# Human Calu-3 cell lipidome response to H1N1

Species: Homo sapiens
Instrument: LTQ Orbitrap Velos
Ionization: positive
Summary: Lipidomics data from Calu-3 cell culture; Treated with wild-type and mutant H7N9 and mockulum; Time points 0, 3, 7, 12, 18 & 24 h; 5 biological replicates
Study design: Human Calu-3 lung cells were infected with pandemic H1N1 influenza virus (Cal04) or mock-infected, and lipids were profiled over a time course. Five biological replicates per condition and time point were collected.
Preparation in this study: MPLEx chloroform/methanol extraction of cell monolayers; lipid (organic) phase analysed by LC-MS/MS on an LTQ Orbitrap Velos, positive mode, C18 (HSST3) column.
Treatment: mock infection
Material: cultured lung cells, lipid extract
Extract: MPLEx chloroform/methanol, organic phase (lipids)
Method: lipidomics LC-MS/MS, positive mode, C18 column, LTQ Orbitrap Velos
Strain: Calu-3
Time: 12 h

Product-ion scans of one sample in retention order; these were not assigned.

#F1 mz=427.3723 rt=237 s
peak 410.290 4
peak 409.344 5
peak 297.816 4
peak 287.170 24
peak 269.130 100
peak 129.037 13
peak 111.059 4

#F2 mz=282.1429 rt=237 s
peak 276.812 20
peak 265.250 25
peak 265.162 36
peak 265.126 19
peak 264.194 8
peak 264.154 13
peak 250.137 11
peak 247.239 20
peak 222.000 14
peak 210.027 8
peak 200.067 19
peak 194.008 32
peak 191.037 16
peak 187.879 8
peak 178.013 71
peak 177.110 75
peak 177.075 11
peak 175.998 69
peak 171.933 8
peak 150.075 100
peak 149.968 8
peak 135.115 9
peak 133.084 94
peak 133.048 12
peak 130.949 9
peak 129.955 6
peak 128.105 11
peak 121.099 9
peak 104.105 9
peak 97.100 10
peak 95.084 11

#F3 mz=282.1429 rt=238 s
peak 265.145 100
peak 264.136 31
peak 247.287 11
peak 240.901 4
peak 236.220 2
peak 222.016 6
peak 218.997 7
peak 212.074 6
peak 204.189 2
peak 177.126 12
peak 150.054 7
peak 147.080 3
peak 133.062 2
peak 103.135 3
peak 95.085 2
peak 89.047 5

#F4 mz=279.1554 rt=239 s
peak 270.720 4
peak 264.173 4
peak 262.147 3
peak 261.229 33
peak 251.258 4
peak 243.245 7
peak 234.264 2
peak 223.050 4
peak 221.086 3
peak 219.083 6
peak 205.062 100
peak 203.089 2
peak 167.045 6
peak 159.178 3
peak 149.060 29

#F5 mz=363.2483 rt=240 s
peak 356.003 4
peak 351.132 4
peak 340.940 12
peak 332.843 12
peak 322.848 100
peak 321.739 4
peak 271.961 24
peak 251.979 4
peak 231.918 12
peak 229.920 9
peak 219.023 4
peak 214.002 5
peak 210.047 40
peak 186.869 5
peak 176.799 4
peak 176.791 4
peak 176.063 10
peak 171.223 4
peak 149.021 54
peak 132.878 4
peak 121.032 5
peak 113.857 4
peak 104.991 11

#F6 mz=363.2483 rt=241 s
peak 346.289 4
peak 345.203 30
peak 332.255 5
peak 328.126 2
peak 327.226 3
peak 320.084 2
peak 319.041 8
peak 303.134 2
peak 300.986 2
peak 281.000 4
peak 265.102 25
peak 251.196 2
peak 247.036 100
peak 245.156 2
peak 222.948 2
peak 210.042 7
peak 205.145 2
peak 177.110 3
peak 149.035 15

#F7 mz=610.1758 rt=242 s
peak 489.050 2
peak 418.989 6
peak 415.031 10
peak 400.979 11
peak 355.065 100
peak 344.973 3
peak 318.853 2
peak 299.057 19
peak 285.006 27
peak 281.047 12
peak 266.996 3
peak 239.091 13
peak 221.081 27
peak 167.053 4
peak 149.043 15

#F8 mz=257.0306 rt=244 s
peak 257.030 100
peak 229.920 3
peak 179.044 31
peak 163.049 4
peak 161.034 81
peak 149.034 4
peak 147.018 11
peak 117.008 4
peak 111.019 7
peak 97.004 4

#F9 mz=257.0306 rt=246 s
peak 240.108 19
peak 239.175 42
peak 228.242 3
peak 225.042 4
peak 222.277 2
peak 211.160 2
peak 199.082 3
peak 197.189 5
peak 196.115 2
peak 179.062 26
peak 175.086 3
peak 163.058 12
peak 162.077 3
peak 161.044 100
peak 157.174 2
peak 148.997 3
peak 146.969 4
peak 111.140 2
peak 83.090 3

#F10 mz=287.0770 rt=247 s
peak 284.915 5
peak 271.079 4
peak 270.230 17
peak 269.229 43
peak 268.258 4
peak 257.114 17
peak 255.917 2
peak 255.099 96
peak 252.247 2
peak 245.089 4
peak 244.092 5
peak 243.044 4
peak 227.072 13
peak 213.184 6
peak 212.075 3
peak 208.133 4
peak 204.995 3
peak 198.006 4
peak 187.025 6
peak 184.182 4
peak 177.027 100
peak 156.161 2

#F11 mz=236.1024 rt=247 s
peak 236.101 100
peak 227.922 2
peak 222.889 5
peak 218.151 1
peak 212.894 18
peak 199.873 3
peak 194.884 3
peak 189.878 9
peak 171.868 5
peak 159.063 3
peak 138.126 27

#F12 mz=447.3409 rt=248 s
peak 417.779 17
peak 407.783 100
peak 406.787 4
peak 389.772 6
peak 367.739 2
peak 358.894 47
peak 357.896 3
peak 356.895 16
peak 328.846 3
peak 327.956 2
peak 318.852 18
peak 316.852 5
peak 300.839 3
peak 267.966 3
peak 181.030 5
peak 179.033 16
peak 149.021 7
peak 138.991 4

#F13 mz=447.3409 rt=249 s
peak 445.339 5
peak 438.346 13
peak 431.107 51
peak 430.139 16
peak 429.345 50
peak 428.736 8
peak 425.684 5
peak 412.128 18
peak 405.886 18
peak 403.019 22
peak 397.278 5
peak 389.159 26
peak 387.119 8
peak 385.009 8
peak 378.114 5
peak 373.180 7
peak 372.140 9
peak 363.161 5
peak 362.177 18
peak 361.207 12
peak 357.994 6
peak 350.012 6
peak 347.181 6
peak 343.088 5
peak 341.847 11
peak 329.959 6
peak 327.980 7
peak 308.093 5
peak 307.225 39
peak 289.104 100
peak 284.809 10
peak 278.966 4
peak 211.028 4
peak 149.069 14
peak 141.099 72
peak 99.128 12

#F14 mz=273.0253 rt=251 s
peak 264.152 7
peak 256.189 12
peak 255.107 65
peak 245.254 11
peak 243.133 13
peak 241.043 43
peak 237.146 4
peak 232.060 3
peak 229.111 4
peak 228.187 3
peak 227.187 3
peak 215.062 11
peak 213.073 13
peak 206.967 11
peak 201.112 28
peak 200.160 2
peak 199.168 4
peak 193.011 9
peak 191.034 5
peak 183.023 3
peak 181.048 3
peak 179.036 13
peak 175.085 4
peak 163.070 16
peak 160.973 100
peak 158.120 4
peak 150.998 3
peak 146.912 9
peak 145.134 5
peak 126.940 2
peak 123.162 5
peak 111.028 12

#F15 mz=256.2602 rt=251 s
peak 256.260 100
peak 229.920 2
peak 196.139 2
peak 179.044 5
peak 163.050 1
peak 161.034 13
peak 154.095 1
peak 149.034 1
peak 147.019 2
peak 114.053 1
peak 111.019 3
peak 97.004 1

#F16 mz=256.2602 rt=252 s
peak 239.101 43
peak 238.143 79
peak 233.165 2
peak 228.144 9
peak 224.228 11
peak 220.159 6
peak 214.158 9
peak 200.104 14
peak 199.107 8
peak 198.175 2
peak 196.109 33
peak 186.139 2
peak 185.023 3
peak 182.043 3
peak 179.062 26
peak 163.042 13
peak 161.005 100
peak 147.021 4
peak 131.101 4
peak 97.098 3

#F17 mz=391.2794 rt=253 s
peak 320.850 3
peak 244.960 11
peak 226.995 2
peak 167.031 9
peak 149.021 100

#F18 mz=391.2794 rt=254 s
peak 373.225 5
peak 279.104 100
peak 261.001 19
peak 166.949 15
peak 148.944 80
peak 113.059 28
peak 71.057 7

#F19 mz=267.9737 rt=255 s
peak 251.148 94
peak 250.068 100
peak 249.163 34
peak 245.061 7
peak 240.117 7
peak 236.089 10
peak 231.162 11
peak 226.899 62
peak 226.166 6
peak 223.093 7
peak 222.138 14
peak 212.243 6
peak 211.162 16
peak 210.017 30
peak 209.113 12
peak 207.999 26
peak 206.997 7
peak 204.186 10
peak 198.097 11
peak 196.019 9
peak 186.044 11
peak 181.124 10
peak 172.080 13
peak 171.011 7
peak 169.086 8
peak 166.930 12
peak 156.090 44
peak 151.011 9
peak 147.192 7
peak 139.051 15
peak 138.086 7
peak 136.128 15
peak 114.119 8
peak 113.097 10
peak 106.000 8
peak 88.093 7

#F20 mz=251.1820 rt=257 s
peak 241.984 12
peak 237.917 27
peak 233.186 3
peak 233.147 2
peak 233.035 4
peak 227.922 100
peak 215.175 2
peak 209.912 6
peak 153.067 6
peak 144.926 2
peak 138.991 9
peak 138.089 2
peak 123.079 2
peak 121.099 2
peak 120.980 3
peak 117.089 7
peak 95.084 2

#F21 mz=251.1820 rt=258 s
peak 233.178 75
peak 223.267 5
peak 219.115 8
peak 215.097 5
peak 210.153 4
peak 209.162 5
peak 208.181 3
peak 207.192 4
peak 205.198 10
peak 195.147 3
peak 193.112 23
peak 187.192 7
peak 175.143 93
peak 169.171 5
peak 151.159 3
peak 135.119 12
peak 123.117 4
peak 117.060 100
peak 59.068 17

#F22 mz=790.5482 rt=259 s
peak 783.139 4
peak 780.832 8
peak 775.835 8
peak 773.329 14
peak 772.355 12
peak 755.278 5
peak 745.188 3
peak 732.272 14
peak 726.985 4
peak 705.760 5
peak 700.365 9
peak 692.502 4
peak 686.880 6
peak 658.875 4
peak 649.585 4
peak 643.170 4
peak 626.435 5
peak 605.624 100
peak 542.582 3
peak 527.309 4
peak 526.374 5
peak 525.618 6
peak 495.469 3
peak 474.014 2
peak 450.477 4
peak 433.330 2
peak 430.526 3
peak 421.671 8
peak 382.281 3
peak 252.976 3

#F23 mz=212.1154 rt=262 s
peak 195.219 18
peak 194.131 70
peak 193.194 3
peak 183.875 7
peak 180.176 14
peak 175.209 5
peak 168.065 4
peak 167.125 11
peak 166.093 8
peak 156.103 4
peak 154.017 3
peak 153.000 8
peak 152.059 12
peak 148.167 3
peak 143.164 4
peak 142.087 100
peak 141.090 4
peak 135.159 3
peak 130.132 4
peak 125.061 5
peak 121.012 3
peak 100.078 5

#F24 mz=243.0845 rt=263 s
peak 227.111 6
peak 226.153 100
peak 225.197 92
peak 215.082 7
peak 213.166 6
peak 211.180 12
peak 202.048 8
peak 200.248 2
peak 199.113 12
peak 198.091 13
peak 188.069 2
peak 184.151 3
peak 173.141 21
peak 171.020 4
peak 155.137 20
peak 151.125 5
peak 146.139 5
peak 143.074 3
peak 139.049 4
peak 133.129 6
peak 124.159 3
peak 123.110 5
peak 99.032 2
peak 88.059 3

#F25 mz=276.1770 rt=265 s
peak 260.024 5
peak 259.178 65
peak 258.274 87
peak 248.966 3
peak 248.068 12
peak 244.273 13
peak 234.926 8
peak 234.197 6
peak 230.090 7
peak 218.980 6
peak 217.935 3
peak 217.067 4
peak 216.024 4
peak 212.027 12
peak 211.018 4
peak 210.079 6
peak 203.989 6
peak 202.031 5
peak 197.192 6
peak 193.975 2
peak 192.218 3
peak 191.027 67
peak 189.187 2
peak 188.209 11
peak 187.136 3
peak 174.943 9
peak 171.143 9
peak 159.955 11
peak 148.192 9
peak 142.096 11
peak 117.045 100
peak 107.074 9

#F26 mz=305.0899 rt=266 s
peak 287.180 17
peak 273.069 100
peak 260.852 2
peak 259.924 4
peak 259.238 5
peak 245.061 40
peak 220.108 3
peak 209.109 5
peak 195.092 6
peak 179.200 2
peak 165.097 4
peak 149.085 4
peak 141.105 4
peak 136.986 3

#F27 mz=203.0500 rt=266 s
peak 203.049 100
peak 185.128 2
peak 185.104 12
peak 184.205 3
peak 180.042 2
peak 175.110 3
peak 171.062 2
peak 162.990 4
peak 161.966 4
peak 161.077 29
peak 160.074 7
peak 158.127 3
peak 150.038 4
peak 148.987 2
peak 148.815 2
peak 147.116 2
peak 146.151 3
peak 143.160 15
peak 142.157 51
peak 142.122 4
peak 138.991 5
peak 128.952 8
peak 120.981 2
peak 120.962 2
peak 117.045 1
peak 116.069 6
peak 116.051 6
peak 107.084 2
peak 102.030 1

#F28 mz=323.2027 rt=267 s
peak 309.822 6
peak 299.922 4
peak 299.827 38
peak 286.807 42
peak 276.812 100
peak 272.801 4
peak 258.802 7
peak 226.752 3
peak 189.110 9
peak 131.068 78
peak 128.952 6
peak 117.089 7
peak 113.058 50
peak 98.983 12

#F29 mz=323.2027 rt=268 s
peak 309.272 3
peak 306.889 4
peak 306.121 10
peak 305.199 96
peak 300.059 3
peak 296.893 3
peak 292.093 3
peak 291.269 8
peak 281.913 7
peak 279.042 7
peak 278.059 6
peak 277.072 6
peak 265.242 35
peak 263.285 6
peak 249.186 6
peak 248.111 7
peak 247.168 87
peak 241.204 11
peak 238.937 4
peak 225.118 3
peak 212.981 6
peak 210.935 10
peak 207.120 31
peak 201.228 3
peak 193.131 3
peak 189.028 100
peak 187.074 6
peak 184.854 2
peak 177.115 4
peak 175.107 3
peak 149.091 10
peak 135.100 5
peak 131.064 55
peak 117.040 3
peak 114.962 7
peak 112.987 18

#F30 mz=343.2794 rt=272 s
peak 330.846 18
peak 329.844 5
peak 326.918 4
peak 320.850 100
peak 319.853 11
peak 318.852 7
peak 316.853 20
peak 290.767 4
peak 280.808 6
peak 255.115 9
peak 241.914 6
peak 240.229 36
peak 239.914 5
peak 229.920 14
peak 217.872 4
peak 201.156 27
peak 199.141 10
peak 199.100 3
peak 183.062 4
peak 143.007 6
peak 134.880 4
peak 122.945 3
peak 116.069 8

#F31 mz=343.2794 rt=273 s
peak 334.661 7
peak 327.130 13
peak 326.291 35
peak 325.203 82
peak 315.984 4
peak 311.227 13
peak 307.241 5
peak 300.932 9
peak 299.960 15
peak 298.198 6
peak 285.178 9
peak 283.992 16
peak 283.009 22
peak 269.305 9
peak 258.870 8
peak 255.157 33
peak 243.080 28
peak 241.144 4
peak 240.207 100
peak 231.199 61
peak 225.195 7
peak 221.026 5
peak 213.086 13
peak 203.077 5
peak 197.193 11
peak 191.025 4
peak 189.182 4
peak 179.184 6
peak 170.161 6
peak 162.939 9
peak 139.873 5
peak 132.167 5
peak 123.110 8
peak 119.047 31
peak 113.112 5
peak 101.065 7

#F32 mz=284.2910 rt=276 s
peak 268.176 6
peak 267.125 38
peak 266.144 100
peak 257.129 4
peak 256.176 6
peak 252.283 5
peak 249.188 3
peak 248.166 10
peak 241.201 2
peak 239.963 2
peak 239.234 26
peak 238.241 6
peak 230.109 3
peak 228.083 2
peak 225.104 2
peak 224.020 4
peak 222.989 5
peak 207.250 4
peak 202.096 3
peak 200.052 3
peak 187.022 4
peak 184.132 4
peak 179.219 2
peak 123.084 2

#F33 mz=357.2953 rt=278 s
peak 326.849 21
peak 317.854 4
peak 316.854 100
peak 298.843 6
peak 267.964 39
peak 227.921 5
peak 115.037 15
peak 105.032 2

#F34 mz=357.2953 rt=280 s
peak 340.120 6
peak 339.171 23
peak 316.029 2
peak 313.050 4
peak 311.352 3
peak 299.199 22
peak 288.234 10
peak 285.200 2
peak 283.123 3
peak 276.206 4
peak 272.077 2
peak 269.207 3
peak 265.134 2
peak 245.121 100
peak 227.157 19
peak 133.042 15
peak 115.056 25
peak 113.142 7
peak 87.119 2

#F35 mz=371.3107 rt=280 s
peak 361.957 9
peak 353.031 6
peak 331.718 5
peak 329.076 5
peak 319.215 4
peak 308.243 5
peak 282.203 7
peak 276.037 8
peak 268.259 9
peak 242.984 6
peak 219.053 9
peak 197.098 18
peak 195.032 7
peak 179.089 5
peak 153.155 4
peak 147.063 15
peak 136.060 5
peak 133.084 10
peak 129.053 88
peak 111.043 100
peak 101.058 46
peak 96.996 4

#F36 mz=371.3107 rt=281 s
peak 355.088 16
peak 354.172 8
peak 353.159 8
peak 327.089 2
peak 313.030 3
peak 311.061 4
peak 302.124 3
peak 268.249 2
peak 259.148 100
peak 241.033 25
peak 197.104 3
peak 146.962 17
peak 128.964 19

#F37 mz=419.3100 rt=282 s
peak 402.072 17
peak 401.098 28
peak 392.014 6
peak 376.422 4
peak 375.218 4
peak 374.329 3
peak 362.022 3
peak 360.054 3
peak 359.087 12
peak 355.959 2
peak 349.832 4
peak 334.191 3
peak 329.202 2
peak 317.264 5
peak 297.027 3
peak 293.173 45
peak 289.164 3
peak 275.079 100
peak 273.180 4
peak 271.127 5
peak 149.078 12
peak 127.092 49
peak 85.121 8

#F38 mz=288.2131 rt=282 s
peak 275.932 4
peak 271.238 3
peak 271.161 3
peak 265.937 16
peak 259.009 6
peak 253.015 4
peak 243.169 3
peak 230.143 100
peak 229.140 23
peak 228.201 10
peak 224.962 3
peak 206.978 3
peak 188.969 4
peak 179.069 8
peak 177.064 4
peak 177.028 11
peak 170.152 3
peak 165.029 8
peak 163.014 8
peak 145.103 4
peak 144.100 5
peak 128.113 9
peak 127.110 8
peak 127.014 20
peak 112.998 9
peak 109.100 3
peak 107.088 6
peak 106.085 24
peak 102.850 2
peak 98.984 3

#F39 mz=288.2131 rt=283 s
peak 273.007 5
peak 272.027 7
peak 271.159 55
peak 262.262 2
peak 259.031 4
peak 257.186 7
peak 253.185 12
peak 245.129 2
peak 243.167 5
peak 231.010 3
peak 230.198 100
peak 229.159 55
peak 228.273 3
peak 227.111 7
peak 226.218 4
peak 225.071 6
peak 216.172 2
peak 215.148 4
peak 211.173 4
peak 189.187 8
peak 179.041 5
peak 168.020 3
peak 165.051 4
peak 159.098 28
peak 147.097 5
peak 127.105 3
peak 113.008 7
peak 107.067 4
peak 106.147 20
peak 86.079 4

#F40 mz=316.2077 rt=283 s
peak 316.208 54
peak 144.063 4
peak 128.105 5
peak 123.115 31
peak 115.037 6
peak 102.090 100
